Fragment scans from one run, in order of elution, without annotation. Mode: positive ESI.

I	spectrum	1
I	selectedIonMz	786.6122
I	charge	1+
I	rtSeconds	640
M/Z & relative abundance \\
184.0762 & 999 \\
786.6100 & 649 \\
86.0984 & 410 \\
125.0019 & 257 \\
60.0825 & 96 \\
71.0748 & 42 \\
185.0795 & 35 \\
104.1090 & 32 \\
98.9862 & 31 \\
186.0806 & 14 \\
87.1016 & 12 \\
56.0512 & 10 \\

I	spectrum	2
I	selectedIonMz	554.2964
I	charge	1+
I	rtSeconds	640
M/Z & relative abundance \\
554.2958 & 999 \\
413.2747 & 980 \\
91.0561 & 328 \\
67.0560 & 272 \\
79.0561 & 267 \\
93.0718 & 231 \\
105.0719 & 169 \\
81.0717 & 164 \\
131.0878 & 135 \\
95.0874 & 120 \\
119.0875 & 114 \\
117.0719 & 111 \\
57.0352 & 92 \\
107.0875 & 76 \\
145.1035 & 70 \\
103.0408 & 67 \\
55.0559 & 61 \\
129.0718 & 52 \\

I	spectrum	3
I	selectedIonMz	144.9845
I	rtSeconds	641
M/Z & relative abundance \\
121.9683 & 999 \\
62.9308 & 277 \\
99.0461 & 265 \\
144.9845 & 198 \\
71.0509 & 75 \\
127.0411 & 67 \\
103.9574 & 52 \\
57.0351 & 22 \\
81.0354 & 22 \\
93.0386 & 20 \\
85.0304 & 19 \\
80.9418 & 19 \\
53.0403 & 15 \\
55.0194 & 13 \\
122.0210 & 10 \\

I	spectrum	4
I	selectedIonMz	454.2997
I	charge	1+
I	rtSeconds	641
M/Z & relative abundance \\
454.2993 & 999 \\
313.2782 & 615 \\
436.2886 & 372 \\
62.0618 & 205 \\
57.0716 & 168 \\
71.0874 & 105 \\
282.2833 & 83 \\
85.1031 & 72 \\
95.0875 & 70 \\
83.0873 & 36 \\
57.0352 & 35 \\
81.0717 & 34 \\
393.2445 & 33 \\
109.1031 & 31 \\
98.9862 & 31 \\
67.0560 & 27 \\
155.0123 & 24 \\
69.0715 & 19 \\

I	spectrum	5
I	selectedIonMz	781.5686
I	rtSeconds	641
M/Z & relative abundance \\
184.0762 & 999 \\
781.5659 & 949 \\
86.0984 & 511 \\
125.0020 & 257 \\
146.9840 & 139 \\
185.0798 & 112 \\
60.0825 & 95 \\
71.0748 & 62 \\
87.1015 & 55 \\
104.1091 & 45 \\
98.9860 & 40 \\
67.0559 & 38 \\
81.0718 & 37 \\
95.0875 & 29 \\
57.0717 & 27 \\
56.0512 & 20 \\
55.0559 & 16 \\
69.0716 & 15 \\

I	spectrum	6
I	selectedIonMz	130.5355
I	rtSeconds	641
M/Z & relative abundance \\
97.0096 & 999 \\
84.0826 & 631 \\
84.0462 & 576 \\
120.0256 & 386 \\
85.0087 & 344 \\
108.0250 & 239 \\
78.9988 & 140 \\
67.9367 & 100 \\
88.0062 & 96 \\
125.9629 & 77 \\
94.0141 & 69 \\
56.0511 & 57 \\
93.0383 & 50 \\
71.9312 & 41 \\
102.0568 & 40 \\
85.0497 & 39 \\
126.9740 & 38 \\
85.0858 & 33 \\

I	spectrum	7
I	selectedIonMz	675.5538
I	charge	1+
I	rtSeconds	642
M/Z & relative abundance \\
184.0762 & 999 \\
675.5533 & 487 \\
86.0984 & 335 \\
125.0019 & 209 \\
60.0825 & 79 \\
71.0747 & 33 \\
104.1091 & 27 \\
98.9861 & 22 \\

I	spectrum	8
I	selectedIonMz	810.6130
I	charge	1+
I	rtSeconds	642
M/Z & relative abundance \\
184.0762 & 999 \\
810.6122 & 564 \\
86.0984 & 398 \\
125.0019 & 241 \\
60.0825 & 82 \\
98.9862 & 35 \\
71.0748 & 34 \\
104.1089 & 25 \\
185.0794 & 20 \\

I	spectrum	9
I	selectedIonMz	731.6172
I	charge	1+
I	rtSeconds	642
M/Z & relative abundance \\
184.0762 & 999 \\
731.6228 & 497 \\
86.0984 & 364 \\
125.0019 & 230 \\
60.0825 & 80 \\
104.1090 & 40 \\
71.0748 & 39 \\
98.9862 & 28 \\
185.0799 & 27 \\
56.0511 & 10 \\

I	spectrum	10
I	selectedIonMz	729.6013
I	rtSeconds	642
M/Z & relative abundance \\
184.0762 & 999 \\
729.6016 & 537 \\
86.0983 & 358 \\
125.0019 & 224 \\
60.0825 & 84 \\
104.1089 & 36 \\
71.0747 & 31 \\
98.9861 & 26 \\

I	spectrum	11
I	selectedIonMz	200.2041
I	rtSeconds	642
M/Z & relative abundance \\
128.9529 & 999 \\
146.9635 & 714 \\
55.9361 & 598 \\
200.2039 & 589 \\
158.9638 & 488 \\
135.9474 & 355 \\
153.9583 & 265 \\
176.9747 & 264 \\
88.9704 & 220 \\
169.9798 & 158 \\
72.9389 & 157 \\
107.9525 & 132 \\
125.9632 & 115 \\
90.9496 & 101 \\
70.9597 & 81 \\
89.9418 & 78 \\
88.0775 & 77 \\
113.9657 & 54 \\

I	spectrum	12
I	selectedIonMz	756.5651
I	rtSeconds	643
M/Z & relative abundance \\
184.0762 & 999 \\
756.5643 & 596 \\
86.0983 & 419 \\
125.0019 & 241 \\
60.0825 & 80 \\
71.0747 & 41 \\
104.1089 & 33 \\
98.9862 & 26 \\

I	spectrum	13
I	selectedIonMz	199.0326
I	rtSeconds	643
M/Z & relative abundance \\
125.0047 & 999 \\
158.0053 & 501 \\
106.9940 & 392 \\
176.0162 & 386 \\
97.0096 & 218 \\
74.0983 & 189 \\
148.0207 & 136 \\
146.9636 & 120 \\
128.9529 & 117 \\
78.9989 & 100 \\
158.9639 & 73 \\
130.0101 & 70 \\
55.9361 & 69 \\
100.0777 & 59 \\
135.9476 & 47 \\
176.9750 & 40 \\
199.0314 & 39 \\
153.9581 & 36 \\

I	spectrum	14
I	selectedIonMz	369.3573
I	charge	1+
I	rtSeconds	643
M/Z & relative abundance \\
369.3570 & 999 \\
147.1191 & 216 \\
95.0875 & 184 \\
81.0718 & 173 \\
109.1032 & 163 \\
161.1350 & 159 \\
135.1189 & 124 \\
83.0875 & 87 \\
105.0718 & 83 \\
69.0718 & 83 \\
133.1032 & 81 \\
67.0560 & 77 \\
93.0719 & 75 \\
107.0875 & 75 \\
119.0876 & 73 \\
149.1349 & 61 \\
121.1032 & 59 \\
175.1508 & 56 \\

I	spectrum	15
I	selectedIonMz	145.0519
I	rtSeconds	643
M/Z & relative abundance \\
121.9683 & 999 \\
62.9308 & 334 \\
99.0461 & 325 \\
127.0412 & 90 \\
71.0510 & 82 \\
103.9574 & 43 \\
145.0522 & 31 \\
57.0352 & 30 \\
93.0389 & 28 \\
81.0355 & 21 \\
122.0218 & 21 \\
85.0306 & 16 \\
53.0402 & 15 \\
80.9415 & 14 \\

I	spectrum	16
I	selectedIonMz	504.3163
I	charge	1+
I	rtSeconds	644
M/Z & relative abundance \\
504.3140 & 999 \\
486.3046 & 162 \\
363.2944 & 120 \\
62.0618 & 114 \\
81.0717 & 80 \\
67.0560 & 66 \\
95.0875 & 59 \\
93.0719 & 58 \\
79.0561 & 50 \\
86.0982 & 46 \\
69.0717 & 38 \\
91.0562 & 36 \\
55.0559 & 34 \\
107.0871 & 27 \\
98.9858 & 26 \\
121.1031 & 24 \\
332.2986 & 24 \\
109.1030 & 23 \\

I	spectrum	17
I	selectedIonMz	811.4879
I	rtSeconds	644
M/Z & relative abundance \\
184.0763 & 999 \\
86.0984 & 408 \\
155.1203 & 272 \\
125.0020 & 270 \\
629.3788 & 132 \\
185.0798 & 93 \\
60.0825 & 92 \\
120.0828 & 82 \\
183.1157 & 51 \\
71.0748 & 48 \\
87.1017 & 38 \\
811.4818 & 36 \\
98.9861 & 35 \\
104.1090 & 35 \\
250.1626 & 23 \\
56.0512 & 12 \\
91.0563 & 11 \\

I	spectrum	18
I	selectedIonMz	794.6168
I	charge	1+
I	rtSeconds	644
M/Z & relative abundance \\
184.0762 & 999 \\
794.6158 & 566 \\
86.0984 & 439 \\
125.0019 & 266 \\
60.0825 & 80 \\
71.0748 & 43 \\
104.1090 & 37 \\
98.9862 & 34 \\
185.0796 & 12 \\
56.0512 & 10 \\
146.9841 & 10 \\

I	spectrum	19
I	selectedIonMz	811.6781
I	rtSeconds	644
M/Z & relative abundance \\
184.0763 & 999 \\
86.0984 & 410 \\
125.0020 & 272 \\
155.1203 & 243 \\
629.3788 & 130 \\
185.0798 & 95 \\
60.0825 & 90 \\
120.0828 & 77 \\
71.0748 & 51 \\
183.1158 & 46 \\
98.9862 & 37 \\
87.1016 & 37 \\
104.1090 & 26 \\
250.1624 & 22 \\
56.0511 & 14 \\
91.0561 & 11 \\
126.0050 & 10 \\

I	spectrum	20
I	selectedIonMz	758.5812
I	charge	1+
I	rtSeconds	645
M/Z & relative abundance \\
184.0763 & 999 \\
758.5806 & 609 \\
86.0984 & 382 \\
125.0020 & 224 \\
60.0825 & 83 \\
71.0748 & 33 \\
98.9862 & 27 \\
104.1091 & 23 \\

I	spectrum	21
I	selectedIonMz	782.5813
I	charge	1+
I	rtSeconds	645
M/Z & relative abundance \\
184.0763 & 999 \\
782.5807 & 657 \\
86.0984 & 387 \\
125.0020 & 253 \\
60.0825 & 88 \\
71.0748 & 36 \\
98.9862 & 32 \\
104.1090 & 26 \\

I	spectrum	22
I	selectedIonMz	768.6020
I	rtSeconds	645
M/Z & relative abundance \\
184.0762 & 999 \\
768.5964 & 620 \\
86.0984 & 403 \\
125.0019 & 254 \\
60.0825 & 89 \\
627.5432 & 69 \\
71.0748 & 52 \\
104.1091 & 42 \\
57.0716 & 34 \\
98.9862 & 31 \\
95.0876 & 29 \\
67.0560 & 26 \\
91.0561 & 25 \\
81.0717 & 25 \\
71.0873 & 23 \\
79.0561 & 17 \\
105.0717 & 16 \\
85.1032 & 15 \\

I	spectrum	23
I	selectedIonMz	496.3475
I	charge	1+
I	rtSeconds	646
M/Z & relative abundance \\
496.3472 & 999 \\
184.0762 & 916 \\
104.1091 & 710 \\
86.0984 & 435 \\
125.0019 & 215 \\
60.0825 & 145 \\
71.0748 & 39 \\
478.3360 & 38 \\
57.0716 & 30 \\
313.2787 & 26 \\
98.9862 & 22 \\
71.0874 & 17 \\
85.1031 & 10 \\
56.0512 & 9 \\

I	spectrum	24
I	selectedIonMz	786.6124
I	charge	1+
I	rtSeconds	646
M/Z & relative abundance \\
184.0763 & 999 \\
786.6100 & 592 \\
86.0984 & 386 \\
125.0020 & 251 \\
60.0825 & 85 \\
71.0748 & 40 \\
98.9861 & 30 \\
185.0796 & 28 \\
104.1091 & 26 \\
87.1015 & 13 \\
186.0813 & 13 \\
56.0512 & 12 \\

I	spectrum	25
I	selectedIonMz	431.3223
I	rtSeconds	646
M/Z & relative abundance \\
431.3219 & 999 \\
97.0668 & 316 \\
177.1302 & 141 \\
395.3008 & 115 \\
95.0876 & 98 \\
413.3112 & 95 \\
81.0718 & 84 \\
86.0984 & 71 \\
109.1033 & 67 \\
107.0876 & 66 \\
383.1726 & 58 \\
149.0984 & 58 \\
93.0719 & 54 \\
119.0877 & 53 \\
159.1192 & 52 \\
105.0720 & 51 \\
133.1033 & 50 \\
367.3042 & 50 \\

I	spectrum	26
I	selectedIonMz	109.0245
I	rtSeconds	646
M/Z & relative abundance \\
86.0083 & 999 \\
87.0060 & 407 \\
95.0136 & 150 \\
98.0154 & 112 \\
77.0030 & 76 \\
109.0244 & 51 \\
78.0005 & 50 \\
96.0112 & 48 \\
74.9994 & 35 \\
67.0560 & 33 \\
70.9437 & 22 \\
89.0102 & 19 \\
65.9941 & 16 \\
71.9421 & 14 \\
106.9649 & 14 \\
88.9541 & 12 \\
81.0717 & 11 \\

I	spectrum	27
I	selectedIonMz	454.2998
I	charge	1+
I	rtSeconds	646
M/Z & relative abundance \\
454.2994 & 999 \\
313.2783 & 588 \\
436.2886 & 414 \\
62.0618 & 218 \\
57.0717 & 121 \\
71.0875 & 103 \\
282.2839 & 76 \\
85.1030 & 56 \\
95.0875 & 56 \\
81.0716 & 38 \\
155.0124 & 34 \\
83.0875 & 30 \\
98.9861 & 29 \\
109.1032 & 25 \\
96.9483 & 23 \\
393.2448 & 16 \\
57.0352 & 16 \\
339.2646 & 15 \\

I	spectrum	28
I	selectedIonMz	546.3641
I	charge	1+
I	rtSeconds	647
M/Z & relative abundance \\
546.3639 & 999 \\
184.0763 & 719 \\
104.1091 & 650 \\
86.0984 & 416 \\
125.0020 & 187 \\
60.0825 & 140 \\
71.0748 & 45 \\
528.3528 & 24 \\
98.9862 & 19 \\
67.0560 & 16 \\
81.0717 & 13 \\
93.0717 & 13 \\
76.0235 & 12 \\
95.0875 & 12 \\
58.0667 & 11 \\
79.0561 & 11 \\
56.0512 & 10 \\
91.0562 & 8 \\

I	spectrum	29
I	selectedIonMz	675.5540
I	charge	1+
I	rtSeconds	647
M/Z & relative abundance \\
184.0763 & 999 \\
675.5537 & 498 \\
86.0984 & 338 \\
125.0020 & 221 \\
60.0825 & 79 \\
104.1091 & 32 \\
71.0749 & 28 \\
98.9862 & 24 \\

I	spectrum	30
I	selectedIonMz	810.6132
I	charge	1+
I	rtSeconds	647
M/Z & relative abundance \\
184.0763 & 999 \\
810.6118 & 627 \\
86.0984 & 400 \\
125.0020 & 250 \\
60.0825 & 86 \\
71.0748 & 44 \\
98.9862 & 32 \\
104.1092 & 29 \\
185.0797 & 15 \\
56.0511 & 13 \\

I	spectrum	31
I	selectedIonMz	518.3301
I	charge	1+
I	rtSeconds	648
M/Z & relative abundance \\
518.3298 & 999 \\
104.1091 & 596 \\
459.2550 & 213 \\
86.0984 & 156 \\
146.9841 & 132 \\
313.2784 & 92 \\
57.0716 & 38 \\
60.0825 & 34 \\
71.0748 & 26 \\
71.0874 & 25 \\
95.0875 & 15 \\
415.2291 & 13 \\
176.9951 & 12 \\
85.1032 & 11 \\
81.0717 & 10 \\
57.0353 & 8 \\
69.0716 & 7 \\

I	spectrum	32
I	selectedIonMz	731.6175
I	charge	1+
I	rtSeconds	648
M/Z & relative abundance \\
184.0763 & 999 \\
731.6204 & 478 \\
86.0984 & 380 \\
125.0020 & 255 \\
60.0825 & 87 \\
104.1090 & 42 \\
71.0748 & 38 \\
98.9862 & 32 \\
185.0798 & 28 \\
87.1015 & 12 \\

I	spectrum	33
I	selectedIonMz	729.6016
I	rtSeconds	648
M/Z & relative abundance \\
184.0762 & 999 \\
729.6011 & 526 \\
86.0984 & 370 \\
125.0019 & 235 \\
60.0825 & 86 \\
104.1091 & 36 \\
71.0748 & 32 \\
98.9861 & 26 \\
113.9655 & 18 \\
665.2704 & 11 \\

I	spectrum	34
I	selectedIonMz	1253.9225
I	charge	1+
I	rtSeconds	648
M/Z & relative abundance \\
184.0762 & 999 \\
86.0984 & 364 \\
1253.9207 & 284 \\
104.1090 & 225 \\
125.0019 & 223 \\
60.0825 & 94 \\
71.0748 & 51 \\
98.9862 & 35 \\
56.0512 & 14 \\
478.3361 & 11 \\

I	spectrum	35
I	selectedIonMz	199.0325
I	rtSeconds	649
M/Z & relative abundance \\
125.0047 & 999 \\
158.0053 & 437 \\
176.0161 & 385 \\
106.9940 & 343 \\
97.0096 & 225 \\
74.0983 & 213 \\
148.0206 & 147 \\
146.9635 & 118 \\
128.9530 & 111 \\
78.9989 & 83 \\
130.0102 & 75 \\
158.9639 & 73 \\
55.9361 & 67 \\
100.0777 & 61 \\
176.9747 & 39 \\
153.9584 & 39 \\
135.9475 & 34 \\
88.9704 & 32 \\

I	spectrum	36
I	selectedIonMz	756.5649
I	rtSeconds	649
M/Z & relative abundance \\
184.0763 & 999 \\
756.5657 & 532 \\
86.0984 & 465 \\
125.0020 & 270 \\
104.1090 & 209 \\
496.3473 & 107 \\
60.0826 & 102 \\
71.0748 & 56 \\
98.9862 & 33 \\
308.9766 & 31 \\
368.0503 & 26 \\
497.3502 & 25 \\
282.9599 & 16 \\
56.0512 & 15 \\
380.0517 & 14 \\
105.1125 & 14 \\
320.9774 & 11 \\

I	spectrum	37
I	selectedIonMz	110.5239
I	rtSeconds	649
M/Z & relative abundance \\
87.0060 & 999 \\
96.0113 & 190 \\
78.0007 & 91 \\
88.0061 & 56 \\
97.0116 & 36 \\
99.0155 & 25 \\
72.9388 & 20 \\

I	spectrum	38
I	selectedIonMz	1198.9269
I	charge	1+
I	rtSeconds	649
M/Z & relative abundance \\
184.0763 & 999 \\
1198.9261 & 425 \\
86.0984 & 388 \\
125.0019 & 243 \\
104.1090 & 155 \\
60.0825 & 95 \\
71.0748 & 53 \\
98.9862 & 36 \\
56.0512 & 13 \\

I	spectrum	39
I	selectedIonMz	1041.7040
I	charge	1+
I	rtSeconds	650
M/Z & relative abundance \\
184.0762 & 999 \\
104.1090 & 909 \\
1041.7037 & 654 \\
86.0984 & 439 \\
125.0020 & 212 \\
60.0825 & 161 \\
71.0748 & 53 \\
496.3466 & 31 \\
98.9862 & 26 \\
478.3373 & 22 \\
528.3511 & 21 \\
258.1140 & 18 \\
67.0984 & 18 \\
313.2785 & 16 \\
56.0511 & 14 \\
58.0670 & 13 \\
546.3654 & 12 \\
67.0560 & 12 \\

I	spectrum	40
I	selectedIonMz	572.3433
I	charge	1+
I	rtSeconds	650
M/Z & relative abundance \\
184.0763 & 999 \\
572.3434 & 703 \\
86.0984 & 391 \\
125.0020 & 246 \\
60.0825 & 87 \\
71.0749 & 32 \\
104.1091 & 29 \\
98.9862 & 27 \\

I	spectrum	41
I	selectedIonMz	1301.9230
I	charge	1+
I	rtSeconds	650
M/Z & relative abundance \\
184.0763 & 999 \\
86.0984 & 395 \\
1301.9236 & 310 \\
104.1091 & 242 \\
125.0020 & 236 \\
60.0825 & 103 \\
71.0748 & 61 \\
98.9861 & 35 \\
56.0513 & 15 \\

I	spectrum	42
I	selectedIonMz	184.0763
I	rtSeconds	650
M/Z & relative abundance \\
184.0762 & 999 \\
86.0984 & 458 \\
125.0020 & 335 \\
116.9740 & 113 \\
60.0825 & 87 \\
113.9659 & 77 \\
143.0365 & 71 \\
98.9864 & 60 \\
72.9390 & 54 \\
114.9581 & 52 \\
115.9661 & 48 \\
160.9739 & 45 \\
132.9690 & 44 \\
131.9764 & 40 \\
114.9667 & 38 \\
161.9722 & 35 \\
132.9785 & 31 \\
117.9820 & 27 \\

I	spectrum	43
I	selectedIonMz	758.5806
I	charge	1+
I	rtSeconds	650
M/Z & relative abundance \\
184.0763 & 999 \\
758.5804 & 637 \\
86.0984 & 369 \\
125.0020 & 229 \\
60.0825 & 74 \\
71.0748 & 33 \\
98.9861 & 26 \\
104.1090 & 25 \\

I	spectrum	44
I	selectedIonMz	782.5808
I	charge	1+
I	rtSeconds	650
M/Z & relative abundance \\
184.0763 & 999 \\
782.5809 & 647 \\
86.0984 & 413 \\
125.0020 & 257 \\
60.0825 & 94 \\
71.0748 & 49 \\
104.1091 & 30 \\
98.9862 & 29 \\

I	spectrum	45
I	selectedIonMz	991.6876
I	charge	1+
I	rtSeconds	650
M/Z & relative abundance \\
184.0762 & 999 \\
104.1090 & 921 \\
991.6870 & 647 \\
86.0984 & 381 \\
125.0019 & 175 \\
60.0825 & 155 \\
478.3355 & 54 \\
496.3468 & 48 \\
71.0748 & 35 \\
313.2791 & 21 \\
57.0716 & 20 \\
71.0874 & 16 \\
98.9859 & 16 \\
258.1143 & 12 \\
58.0671 & 11 \\

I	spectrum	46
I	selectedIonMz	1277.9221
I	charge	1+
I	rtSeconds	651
M/Z & relative abundance \\
184.0762 & 999 \\
86.0984 & 393 \\
1277.9215 & 322 \\
104.1090 & 246 \\
125.0019 & 216 \\
60.0825 & 102 \\
71.0748 & 58 \\
98.9861 & 40 \\
56.0512 & 15 \\
496.3475 & 10 \\

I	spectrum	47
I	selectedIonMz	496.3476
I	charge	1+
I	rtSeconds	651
M/Z & relative abundance \\
496.3471 & 999 \\
184.0762 & 830 \\
104.1090 & 784 \\
86.0983 & 463 \\
125.0020 & 234 \\
60.0825 & 166 \\
71.0748 & 49 \\
478.3362 & 37 \\
57.0716 & 37 \\
98.9863 & 26 \\
313.2783 & 23 \\
71.0873 & 16 \\
85.1030 & 9 \\

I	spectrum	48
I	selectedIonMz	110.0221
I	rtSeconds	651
M/Z & relative abundance \\
87.0060 & 999 \\
96.0113 & 146 \\
78.0005 & 83 \\
110.0219 & 32 \\
72.9391 & 28 \\
99.0151 & 24 \\
96.9469 & 14 \\
68.9949 & 11 \\

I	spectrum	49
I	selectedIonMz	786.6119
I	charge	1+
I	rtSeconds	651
M/Z & relative abundance \\
184.0762 & 999 \\
786.6091 & 556 \\
86.0983 & 380 \\
125.0019 & 250 \\
60.0825 & 83 \\
71.0748 & 38 \\
185.0796 & 33 \\
104.1090 & 30 \\
98.9861 & 26 \\
186.0812 & 11 \\
87.1016 & 10 \\

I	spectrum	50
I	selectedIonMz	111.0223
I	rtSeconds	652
M/Z & relative abundance \\
88.0061 & 999 \\
97.0116 & 733 \\
87.0060 & 659 \\
99.0160 & 185 \\
96.0113 & 90 \\
100.0132 & 85 \\
106.0169 & 65 \\
78.0008 & 54 \\
68.0511 & 49 \\
111.0219 & 39 \\
82.0024 & 38 \\

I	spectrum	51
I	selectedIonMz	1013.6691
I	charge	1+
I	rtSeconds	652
M/Z & relative abundance \\
104.1090 & 999 \\
1013.6687 & 846 \\
459.2548 & 565 \\
86.0983 & 249 \\
146.9839 & 187 \\
313.2783 & 101 \\
60.0825 & 66 \\
518.3293 & 60 \\
57.0716 & 51 \\
71.0748 & 46 \\
71.0874 & 35 \\
85.1030 & 18 \\
95.0874 & 14 \\
56.0511 & 14 \\
184.0762 & 14 \\
58.0669 & 12 \\
81.0719 & 12 \\
415.2302 & 10 \\

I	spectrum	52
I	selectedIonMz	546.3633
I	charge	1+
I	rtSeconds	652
M/Z & relative abundance \\
546.3636 & 999 \\
184.0761 & 773 \\
104.1090 & 629 \\
86.0984 & 423 \\
125.0019 & 214 \\
60.0825 & 142 \\
71.0747 & 43 \\
528.3524 & 21 \\
93.0717 & 19 \\
98.9861 & 17 \\
67.0558 & 16 \\
81.0718 & 14 \\
58.0669 & 14 \\
56.0511 & 14 \\
95.0878 & 13 \\
79.0561 & 9 \\
91.0565 & 8 \\

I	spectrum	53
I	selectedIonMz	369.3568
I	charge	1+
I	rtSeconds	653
M/Z & relative abundance \\
369.3569 & 999 \\
147.1190 & 225 \\
95.0875 & 183 \\
81.0718 & 180 \\
161.1350 & 161 \\
109.1032 & 151 \\
135.1189 & 126 \\
107.0877 & 83 \\
69.0717 & 74 \\
175.1506 & 71 \\
119.0875 & 70 \\
105.0719 & 69 \\
133.1032 & 69 \\
93.0719 & 67 \\
67.0560 & 67 \\
149.1348 & 63 \\
83.0875 & 60 \\
123.1186 & 58 \\

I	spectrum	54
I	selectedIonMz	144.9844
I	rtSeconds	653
M/Z & relative abundance \\
121.9683 & 999 \\
99.0460 & 338 \\
62.9308 & 289 \\
144.9844 & 213 \\
127.0411 & 88 \\
71.0509 & 76 \\
103.9576 & 56 \\
93.0386 & 22 \\
85.0303 & 21 \\
81.0352 & 21 \\
53.0402 & 17 \\
57.0352 & 14 \\
58.0668 & 13 \\
122.0212 & 12 \\
80.9415 & 11 \\
55.0194 & 10 \\

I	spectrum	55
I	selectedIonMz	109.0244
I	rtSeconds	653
M/Z & relative abundance \\
86.0083 & 999 \\
87.0059 & 266 \\
95.0136 & 120 \\
98.0154 & 116 \\
77.0029 & 89 \\
109.0244 & 78 \\
67.0560 & 62 \\
74.9994 & 52 \\
96.0114 & 32 \\
70.9436 & 24 \\
78.0006 & 19 \\
89.0099 & 19 \\
88.9546 & 15 \\
106.9649 & 15 \\
67.9976 & 14 \\
71.9423 & 14 \\
81.0717 & 13 \\
72.9389 & 12 \\

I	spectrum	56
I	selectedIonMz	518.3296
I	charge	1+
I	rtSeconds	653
M/Z & relative abundance \\
518.3297 & 999 \\
104.1090 & 533 \\
459.2551 & 185 \\
86.0984 & 149 \\
146.9840 & 136 \\
313.2782 & 69 \\
60.0825 & 36 \\
57.0716 & 25 \\
71.0747 & 24 \\
71.0874 & 22 \\
95.0874 & 16 \\
85.1034 & 10 \\
81.0717 & 9 \\
69.0715 & 7 \\
55.0559 & 7 \\
415.2278 & 6 \\
126.9559 & 6 \\
96.9480 & 6 \\

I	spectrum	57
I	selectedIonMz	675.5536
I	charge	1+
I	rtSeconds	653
M/Z & relative abundance \\
184.0762 & 999 \\
675.5532 & 516 \\
86.0984 & 335 \\
125.0019 & 233 \\
60.0825 & 76 \\
71.0748 & 31 \\
98.9861 & 30 \\
104.1090 & 28 \\

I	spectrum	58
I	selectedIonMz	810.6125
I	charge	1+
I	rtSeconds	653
M/Z & relative abundance \\
184.0762 & 999 \\
810.6115 & 596 \\
86.0984 & 400 \\
125.0019 & 268 \\
60.0825 & 87 \\
71.0748 & 43 \\
98.9861 & 33 \\
104.1090 & 31 \\
185.0799 & 15 \\

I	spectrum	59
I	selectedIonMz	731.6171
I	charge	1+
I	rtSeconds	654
M/Z & relative abundance \\
184.0762 & 999 \\
731.6218 & 466 \\
86.0984 & 352 \\
125.0019 & 228 \\
60.0825 & 83 \\
104.1091 & 37 \\
71.0748 & 36 \\
98.9862 & 29 \\
185.0798 & 29 \\
87.1016 & 11 \\

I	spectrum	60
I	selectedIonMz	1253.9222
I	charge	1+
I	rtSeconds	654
M/Z & relative abundance \\
184.0762 & 999 \\
86.0984 & 387 \\
1253.9207 & 325 \\
104.1090 & 247 \\
125.0019 & 226 \\
60.0825 & 97 \\
71.0748 & 57 \\
98.9861 & 37 \\
56.0512 & 16 \\
478.3345 & 11 \\

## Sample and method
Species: Homo sapiens
Study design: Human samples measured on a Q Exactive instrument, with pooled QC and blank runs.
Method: Q Exactive
Study: data grenoble-08-06-2020-blabla
Tags: chu
